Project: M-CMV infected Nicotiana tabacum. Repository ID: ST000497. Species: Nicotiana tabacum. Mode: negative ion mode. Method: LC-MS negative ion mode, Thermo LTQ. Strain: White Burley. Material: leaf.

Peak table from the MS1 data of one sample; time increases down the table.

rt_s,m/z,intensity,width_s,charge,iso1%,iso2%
41,402.8,5.7e3,3,-,-,-
41,122.2,5.4e3,4,-,-,-
41,378.1,4.7e3,3,-,-,-
41,179.1,1.8e5,3,1,7,3
41,133.0,5.3e4,5,1,11,-
41,215.1,1.6e4,2,-,-,-
41,279.0,9.6e3,4,-,-,-
41,217.0,5.9e3,8,-,-,-
41,348.0,5.2e3,3,-,-,-
42,242.0,3.8e4,3,1,11,-
42,225.1,1.1e4,3,-,-,-
42,121.1,6.9e3,24,-,-,-
42,151.2,5.7e3,4,-,-,-
42,87.0,2.8e4,3,-,-,-
42,208.0,7.5e3,3,-,-,-
42,88.1,5.4e3,5,-,-,-
43,364.1,1.4e4,2,-,-,-
43,175.0,8.8e3,6,-,-,-
43,103.1,6.7e3,8,-,-,-
43,368.2,5.9e3,3,-,-,-
43,160.9,1.3e5,8,-,-,-
44,91.0,4.8e4,5,-,-,-
44,260.7,2.8e4,7,-,-,-
44,157.0,7.5e3,13,-,-,-
44,360.6,6.6e3,6,-,-,-
44,355.2,6.1e3,3,-,-,-
44,137.0,5.9e3,5,-,-,-
44,354.2,5.5e3,3,-,-,-
44,259.0,7.9e3,3,-,-,-
44,298.8,7.9e3,6,-,-,-
44,283.2,6.5e3,7,-,-,-
44,260.2,5.6e3,11,-,-,-
45,114.1,5.8e3,3,-,-,-
45,415.2,3.3e4,2,1,20,-
46,253.1,2.5e4,2,1,18,-
46,160.3,2.2e4,3,-,-,-
46,453.1,1.1e4,3,1,23,18
46,200.9,6.2e3,7,-,-,-
46,437.0,5.2e3,3,-,-,-
47,158.1,1.4e4,2,-,-,-
47,284.1,7.2e3,3,-,-,-
48,188.1,8.6e3,3,-,-,-
48,173.1,5.1e3,5,-,-,-
50,341.2,1.4e5,2,1,15,3
50,404.2,2.1e4,2,1,16,8
50,422.8,1.3e4,2,1,21,23
50,363.1,1.1e4,2,-,-,-
50,387.0,8.0e3,2,1,24,-
50,379.2,6.7e3,2,-,-,-
50,683.1,5.4e3,2,1,34,-
52,116.1,1.2e4,3,-,-,-
53,174.1,6.9e3,3,-,-,-
54,260.0,4.8e3,3,-,-,-
57,329.0,5.6e3,3,1,22,-
64,151.0,3.4e5,2,1,7,5
64,208.9,1.6e4,2,1,21,20
64,343.1,1.0e4,2,1,23,23
64,268.8,5.8e3,2,1,16,13
64,312.7,5.0e3,3,1,14,12
65,148.1,4.9e3,2,-,-,-
66,279.1,6.2e3,2,1,12,-
69,330.1,1.1e4,3,1,19,6
70,405.1,1.2e4,2,1,15,5
70,218.1,1.8e5,1,1,9,6
70,246.9,3.9e4,1,1,12,-
70,123.2,1.2e4,2,-,-,-
70,203.1,9.8e3,2,1,13,-
71,309.1,1.7e4,2,1,18,-
71,180.0,7.7e3,5,-,-,-
71,170.1,4.7e3,2,-,-,-
73,168.0,3.1e4,2,1,11,-
73,187.1,9.7e3,4,-,-,-
74,150.0,4.8e3,5,-,-,-
75,242.1,8.4e3,3,1,15,-
76,244.0,1.2e4,3,1,14,7
77,297.1,5.0e3,3,1,14,-
77,208.0,5.0e3,3,-,-,-
80,500.1,8.4e3,2,1,21,6
80,130.0,1.1e4,3,-,-,-
82,243.1,2.1e5,2,1,10,2
82,111.0,1.5e4,2,-,-,-
82,486.9,1.1e4,2,-,-,-
82,289.0,8.6e3,2,1,15,21
82,342.7,4.7e3,2,-,-,-
83,306.0,4.5e4,2,1,17,5
83,279.1,2.1e4,2,1,10,-
83,281.1,8.0e3,2,-,-,-
83,133.0,5.7e5,2,1,7,-
83,377.0,1.0e4,2,1,19,8
83,132.2,9.4e3,4,-,-,-
83,191.0,9.1e3,2,-,-,-
84,130.2,2.0e4,2,1,15,-
84,341.1,7.5e3,2,1,15,-
85,218.1,7.2e4,2,1,11,2
85,281.1,6.2e3,2,1,19,-
86,236.9,1.1e4,3,1,11,-
87,243.0,5.9e4,2,1,11,6
87,346.1,3.3e4,2,1,13,2
88,215.9,7.3e3,2,-,-,-
88,166.0,7.2e3,3,-,-,-
92,501.1,6.1e3,2,1,24,10
94,385.2,3.3e4,2,1,19,4
94,419.2,7.7e3,2,1,20,-
95,282.1,4.6e4,2,-,-,-
95,353.1,7.7e3,3,1,18,20
96,134.0,2.8e5,2,1,8,-
96,196.9,6.6e4,2,1,8,-
96,293.1,1.1e4,2,1,15,6
96,180.0,7.4e3,2,1,23,-
96,170.1,6.3e3,2,-,-,-
96,260.9,1.9e4,2,1,9,-
96,175.1,4.6e3,2,-,-,-
97,232.1,5.4e3,2,-,-,-
99,293.1,1.2e4,2,1,16,-
99,446.2,7.0e3,2,1,24,6
100,309.0,5.1e3,2,1,21,-
101,430.1,8.3e3,2,1,22,7
102,330.1,1.3e4,1,1,18,3
104,136.0,7.3e3,4,-,-,-
104,187.0,9.3e3,2,1,14,-
108,251.1,1.5e4,2,1,12,-
108,307.1,1.1e4,2,1,17,-
108,504.2,5.9e3,1,1,25,9
112,354.9,9.7e3,2,1,22,8
113,504.2,5.2e3,2,1,32,-
115,172.1,1.5e5,2,1,9,1
115,171.2,8.2e4,2,-,-,-
115,170.2,5.0e4,2,-,-,-
115,169.1,1.5e4,2,-,-,-
116,337.2,2.5e4,2,1,17,4
116,353.2,6.6e3,2,1,19,19
117,164.0,3.4e4,2,-,-,-
120,241.1,4.7e3,2,-,-,-
121,186.1,1.9e4,12,-,-,-
123,88.2,5.0e3,37,-,-,-
125,151.1,1.2e4,49,-,-,-
129,367.1,3.0e4,3,1,18,4
130,208.1,9.8e5,2,1,13,2
130,417.1,2.0e5,2,1,27,6
130,254.0,1.6e4,2,-,-,-
130,439.3,1.4e4,2,1,30,11
130,648.4,1.4e4,2,1,56,-
130,664.4,1.1e4,2,1,49,12
130,625.8,9.8e3,2,-,-,-
130,455.3,7.5e3,2,1,31,13
130,253.2,5.0e3,2,-,-,-
130,207.1,8.9e4,2,-,-,-
130,416.4,4.8e4,2,-,-,-
130,415.5,1.5e4,2,-,-,-
130,647.4,5.1e3,2,-,-,-
132,203.1,9.1e3,2,1,16,-
136,307.1,6.4e3,2,1,16,9
136,147.0,8.0e3,51,-,-,-
137,368.0,3.0e4,3,1,18,4
137,337.1,8.1e3,2,1,18,-
137,102.1,6.1e3,230,-,-,-
140,307.1,5.9e3,2,1,20,-
142,450.2,5.2e3,3,1,23,-
142,526.0,1.3e4,2,1,29,6
144,368.0,4.6e4,2,1,18,4
144,350.1,1.8e4,2,1,18,4
145,299.2,9.7e3,2,1,16,-
145,337.1,1.7e4,2,1,16,5
147,165.0,1.3e4,39,-,-,-
148,194.9,1.1e4,2,1,9,-
148,421.0,8.2e3,2,1,22,9
149,146.0,6.5e3,44,-,-,-
149,349.1,5.5e3,1,1,25,-
150,351.2,2.3e4,2,1,14,4
153,367.1,8.2e3,2,1,30,7
154,126.1,1.9e4,3,-,-,-
154,467.2,9.2e3,2,1,21,11
161,319.0,1.8e4,2,1,18,-
163,261.1,8.9e3,2,1,18,-
164,450.2,2.0e4,2,1,25,4
164,175.1,7.9e3,2,1,13,-
165,319.1,8.3e3,3,1,22,10
166,683.1,4.8e3,2,1,30,11
167,472.3,2.0e4,2,1,28,5
175,686.4,2.0e4,2,1,35,9
176,397.0,1.6e5,3,1,37,-
176,396.3,2.1e4,2,-,-,-
176,243.9,9.9e3,2,1,23,-
176,282.0,8.9e3,3,-,-,-
176,634.3,7.0e3,4,1,36,-
176,198.1,1.5e6,2,1,12,-
176,200.0,4.8e5,2,1,10,1
176,398.9,1.1e5,2,1,24,-
176,401.0,3.7e4,2,1,16,6
176,419.1,1.4e4,3,1,22,-
176,600.1,1.4e4,2,1,36,-
176,421.1,1.0e4,2,1,16,20
176,618.2,1.0e4,2,1,47,-
176,620.2,9.9e3,2,1,45,-
176,821.0,9.5e3,2,1,54,-
176,234.1,9.1e3,2,1,14,-
176,819.0,8.5e3,2,1,54,-
176,602.1,8.2e3,2,1,21,-
176,636.2,8.2e3,2,1,28,-
176,634.1,7.8e3,3,1,32,-
176,823.0,7.0e3,2,-,-,-
176,437.1,5.4e3,3,1,20,-
176,470.0,5.5e3,2,1,22,-
176,469.0,5.4e3,2,-,-,-
177,702.3,2.4e4,2,1,42,9
177,269.1,1.1e4,2,1,28,9
179,681.1,1.8e4,2,1,30,9
179,855.2,8.8e3,5,1,38,-
180,331.1,5.5e3,2,1,20,-
182,189.0,9.0e3,2,1,16,-
182,191.0,6.7e3,2,1,14,-
182,255.1,1.7e4,3,1,13,-
184,350.1,8.3e3,2,1,24,-
185,686.3,1.2e4,2,1,39,12
185,385.1,6.8e3,2,1,24,-
185,702.3,5.9e3,2,1,34,-
187,146.0,5.8e3,12,-,-,-
188,387.2,8.0e3,3,1,21,-
188,869.4,5.6e3,2,1,37,13
190,484.2,1.4e4,2,-,-,-
190,242.1,3.9e5,2,1,16,-
190,244.0,3.8e5,2,1,10,1
190,486.8,7.0e4,2,1,31,-
190,484.8,4.8e4,1,1,42,-
190,488.8,3.0e4,2,1,25,3
190,509.1,6.2e3,3,1,35,-
190,328.0,5.8e3,3,1,28,13
191,779.9,8.6e3,2,1,33,12
191,777.8,8.2e3,2,1,69,-
191,326.0,5.8e3,3,-,-,-
191,226.1,5.2e3,2,-,-,-
191,839.4,2.0e4,2,1,46,16
193,229.2,5.0e3,3,1,21,-
194,698.3,4.6e4,2,1,42,12
194,535.2,2.2e4,3,1,26,7
194,598.1,5.7e3,5,1,39,-
196,381.2,5.1e3,2,1,33,-
199,521.1,5.6e3,2,1,30,-
199,803.1,7.8e3,2,1,46,25
199,837.4,7.8e3,2,1,39,13
201,821.3,1.4e4,2,1,42,12
201,417.3,7.8e3,2,1,20,9
206,449.2,3.1e4,2,1,24,10
207,837.3,1.1e4,2,1,48,13
207,411.1,6.5e3,2,1,31,-
208,455.1,4.7e3,3,1,24,13
210,484.2,3.0e4,2,1,23,-
210,486.2,1.0e4,2,1,22,9
212,299.2,1.8e4,2,1,20,4
212,144.1,5.3e3,3,-,-,-
215,299.2,8.6e3,2,1,19,-
216,835.4,5.9e3,2,1,48,-
218,431.3,1.5e4,2,1,26,8
218,413.1,9.0e3,2,1,22,9
219,821.3,2.5e5,2,1,43,13
219,843.2,9.8e3,2,1,46,22
221,698.3,1.0e4,3,1,38,9
227,83.0,7.1e3,115,-,-,-
228,803.4,1.9e4,2,1,43,12
229,835.4,1.8e5,2,1,43,14
229,857.3,5.0e3,2,1,48,16
229,401.2,6.7e3,2,-,-,-
230,357.2,4.8e3,2,1,21,-
232,369.1,6.7e3,2,1,26,13
233,805.4,2.2e4,2,1,50,13
233,146.0,6.0e3,58,-,-,-
236,413.2,1.7e4,2,1,20,11
237,357.2,7.7e3,2,1,22,12
239,819.3,8.9e3,2,1,56,-
242,371.2,4.8e3,3,1,32,18
244,242.2,3.7e4,2,1,15,-
249,158.1,1.5e6,2,1,9,1
249,805.4,3.0e5,2,1,44,11
249,157.3,2.5e5,2,-,-,-
249,156.4,7.1e4,3,-,-,-
249,827.4,9.9e3,2,1,44,20
249,204.0,5.2e3,3,-,-,-
249,155.2,7.3e3,4,-,-,-
249,402.2,5.0e3,4,-,-,-
250,327.2,5.7e5,2,1,21,3
250,655.0,1.7e4,2,1,43,13
250,363.1,1.1e4,2,1,25,-
250,411.0,5.0e3,4,1,31,-
250,349.2,7.3e3,2,1,22,-
251,803.4,1.1e4,5,-,-,-
252,321.1,5.5e3,2,1,19,26
255,173.1,5.2e3,2,1,16,-
256,329.3,1.1e4,2,1,23,-
256,835.4,9.5e3,2,1,45,15
257,399.1,5.8e3,2,1,22,-
263,329.2,2.0e5,2,1,21,3
263,659.0,5.1e3,1,1,36,-
263,351.2,4.9e3,2,1,26,-
263,413.0,4.7e3,2,1,32,-
265,803.4,1.5e5,2,1,46,13
265,825.3,8.3e3,2,1,42,13
265,401.1,4.9e3,3,-,-,-
267,329.3,4.1e4,2,1,22,-
269,456.4,5.9e3,2,1,35,9
272,311.2,7.2e3,2,1,26,-
276,309.2,1.4e4,2,1,17,-
278,579.4,4.7e3,2,1,38,16
280,309.1,2.4e4,2,1,18,-
281,555.3,4.9e3,2,1,27,14
282,157.1,1.5e4,3,-,-,-
283,187.1,6.7e3,2,-,-,-
284,715.1,6.1e3,2,1,36,13
285,293.1,2.2e5,2,1,18,3
285,587.0,1.3e4,2,-,-,-
285,377.0,1.2e4,2,1,25,7
285,329.1,6.4e3,2,1,17,-
286,305.1,5.6e3,2,1,23,-
286,309.2,1.2e4,3,-,-,-
290,311.1,1.1e4,2,1,14,-
290,447.3,8.7e3,2,1,25,8
293,311.2,1.0e4,2,1,21,-
294,423.3,5.4e3,2,-,-,-
295,309.3,1.4e4,2,1,20,-
296,277.2,8.8e3,2,-,-,-
297,291.2,9.3e3,2,-,-,-
297,265.3,5.3e3,4,1,25,-
298,843.3,1.3e4,4,-,-,-
298,569.4,7.5e3,2,1,26,-
299,190.3,4.1e5,2,1,11,1
299,226.1,1.6e4,2,-,-,-
299,188.2,6.2e3,3,-,-,-
299,291.2,5.9e3,2,-,-,-
300,171.1,6.9e3,3,-,-,-
301,309.3,6.6e3,3,1,20,-
301,250.2,5.3e3,2,-,-,-
302,505.4,6.5e3,3,1,35,14
302,311.3,1.1e4,4,1,26,-
302,292.1,7.0e3,2,-,-,-
302,428.6,5.1e3,2,-,-,-
302,365.4,5.1e3,2,1,28,-
303,277.3,9.6e3,2,1,25,-
303,337.2,9.0e3,3,1,25,-
303,605.3,5.6e3,2,1,24,-
303,385.0,4.9e3,2,1,25,-
303,299.1,6.6e3,2,1,24,-
305,447.3,1.9e4,1,1,22,15
305,267.3,8.6e3,3,1,23,-
306,437.3,9.4e3,2,1,19,-
306,365.3,7.9e3,2,1,23,-
307,269.3,1.0e4,3,-,-,-
307,194.1,7.3e3,1,-,-,-
307,291.2,4.6e4,2,1,28,-
307,293.3,7.5e4,2,1,15,-
308,315.3,2.1e4,2,-,-,-
308,313.3,9.7e3,6,1,34,-
308,699.2,5.6e3,3,1,36,-
308,277.2,1.4e4,2,1,18,-
309,271.3,6.1e3,2,1,20,-
310,607.1,1.4e4,2,1,23,8
310,315.4,2.8e4,2,1,23,-
312,293.3,2.3e4,2,1,19,-
312,263.2,8.8e3,3,-,-,-
312,593.2,5.7e3,2,-,-,-
312,456.7,1.8e4,3,1,25,-
312,321.2,1.6e4,2,1,24,17
312,635.2,7.8e3,2,1,38,-
312,311.3,7.4e3,4,-,-,-
313,413.0,1.1e4,2,1,26,-
313,579.1,6.0e3,2,-,-,-
313,193.2,5.4e3,2,-,-,-
313,776.5,5.1e3,2,-,-,-
313,633.1,1.1e4,2,1,39,-
313,318.7,5.4e3,18,-,-,-
314,222.4,9.4e3,2,-,-,-
314,319.4,7.2e3,2,1,30,-
315,621.2,1.1e5,2,1,27,7
315,199.2,5.8e4,2,1,13,-
315,699.1,1.3e4,1,-,-,-
315,315.3,1.0e4,2,1,18,-
316,295.4,8.5e4,2,1,22,-
316,277.3,4.1e4,2,1,19,-
316,385.3,1.2e4,2,1,24,13
316,339.2,5.6e3,2,-,-,-
317,249.3,2.2e4,2,1,21,-
317,265.2,1.2e5,1,1,14,7
317,297.4,7.5e4,4,1,19,27
317,327.0,2.2e4,1,1,11,-
317,593.1,1.5e4,2,1,25,-
317,579.1,8.5e3,2,1,32,-
317,307.3,8.0e3,2,1,21,-
317,912.8,5.4e3,4,-,-,-
318,663.1,1.3e4,2,-,-,-
318,691.5,9.4e3,10,-,-,-
318,596.6,4.9e3,2,-,-,-
318,901.0,6.1e3,2,-,-,-
318,551.2,9.9e3,2,-,-,-
318,238.5,9.8e3,2,-,-,-
318,321.2,9.0e3,2,-,-,-
318,671.3,5.4e3,3,1,47,-
318,243.3,5.0e3,4,-,-,-
319,635.1,2.1e5,2,1,31,7
319,213.3,1.2e6,2,1,13,1
319,841.7,1.2e4,8,1,50,-
319,946.9,8.6e3,3,1,38,-
319,692.5,6.5e3,6,-,-,-
